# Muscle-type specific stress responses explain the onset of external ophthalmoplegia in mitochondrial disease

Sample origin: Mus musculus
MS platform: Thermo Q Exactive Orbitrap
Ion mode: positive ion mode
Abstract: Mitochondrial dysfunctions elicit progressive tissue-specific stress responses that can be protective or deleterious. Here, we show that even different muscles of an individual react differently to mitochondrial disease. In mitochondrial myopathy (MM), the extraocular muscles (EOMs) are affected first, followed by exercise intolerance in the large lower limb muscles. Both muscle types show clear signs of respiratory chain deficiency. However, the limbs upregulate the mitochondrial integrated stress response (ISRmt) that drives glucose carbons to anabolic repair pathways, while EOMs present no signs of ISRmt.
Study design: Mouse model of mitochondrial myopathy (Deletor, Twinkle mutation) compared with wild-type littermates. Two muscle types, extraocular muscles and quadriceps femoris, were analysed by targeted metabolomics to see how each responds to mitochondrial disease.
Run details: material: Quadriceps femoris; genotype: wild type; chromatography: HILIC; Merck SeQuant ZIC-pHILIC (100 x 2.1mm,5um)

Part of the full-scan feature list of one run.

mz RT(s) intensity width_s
227.114 629 1.3e9 12
271.104 629 5.1e7 12
453.220 629 4.9e7 8
210.087 629 3.4e7 15
228.111 629 2.0e7 12
181.108 629 1.3e7 14
110.071 629 6.1e6 10
209.103 629 5.6e6 14
164.082 629 4.1e6 15
156.077 632 3.8e7 16
198.087 632 1.5e7 14
227.126 632 8.4e6 12
227.105 632 8.1e6 13
114.061 632 6.7e6 13
158.154 633 5.0e6 26
216.063 633 4.8e6 9
132.073 633 3.1e6 3
90.055 634 2.2e7 7
104.071 635 4.5e6 20
106.050 639 2.0e7 9
76.039 639 7.3e6 3
245.113 639 3.0e6 10
170.092 640 5.8e6 43
76.039 641 2.5e7 5
241.129 642 1.0e7 14
76.039 643 3.9e7 6
156.077 643 3.6e7 7
134.045 645 1.4e7 8
381.079 645 3.2e6 23
176.103 646 8.9e7 5
76.039 646 3.8e7 6
489.115 646 2.5e7 9
218.114 647 1.5e7 8
114.066 647 5.5e6 37
214.059 647 3.1e6 8
212.095 648 3.3e7 34
176.103 649 1.9e8 8
159.076 649 6.4e7 10
173.021 649 3.3e6 8
231.098 652 4.1e6 10
74.096 653 4.6e6 16
174.149 654 1.0e7 15
325.043 655 7.5e6 11
168.044 656 7.8e6 11
118.061 657 1.1e7 9
360.150 659 3.3e7 19
83.060 659 3.5e6 13
325.113 659 2.8e6 19
399.144 659 2.8e6 15
74.096 660 5.8e6 5
104.071 660 4.4e6 16
118.086 660 4.1e6 56
157.080 660 2.8e6 41
137.046 662 2.1e7 4
97.028 667 4.0e6 6
349.054 670 3.2e8 15
697.101 670 5.3e7 10
137.046 671 1.6e8 14
97.028 671 5.5e6 12
83.060 671 4.8e6 6
104.071 671 3.0e6 6
579.073 673 3.4e6 12
351.059 674 6.1e6 15
138.049 675 7.0e6 7
74.096 677 6.6e6 13
83.060 677 4.3e6 6
104.071 677 2.9e6 12
132.077 679 2.4e7 22
156.077 679 1.7e7 12
324.059 681 3.5e6 9
522.203 685 8.9e6 19
156.077 691 4.3e6 5
74.097 694 3.8e6 6
74.096 697 6.1e6 13
114.066 700 3.6e6 10
132.077 704 1.1e7 19
74.096 708 6.4e6 15
74.096 710 7.9e6 4
114.066 710 3.7e6 31
83.060 710 3.0e6 18
156.077 714 4.8e6 26
364.065 716 1.5e7 11
152.057 716 2.8e6 9
205.118 717 3.0e6 9
242.642 721 6.4e6 7
74.096 725 6.6e6 8
156.077 725 5.0e6 9
305.098 727 7.5e6 11
176.165 728 4.6e6 5
350.156 728 2.9e6 11
74.097 733 5.1e6 4
132.077 734 6.6e6 12
156.077 734 5.7e6 13
74.096 740 8.4e6 9
176.165 745 4.9e7 17
156.077 745 6.0e6 9
132.077 746 5.7e6 6
126.103 751 9.9e6 8
126.103 754 1.5e7 7
132.077 754 5.6e6 11
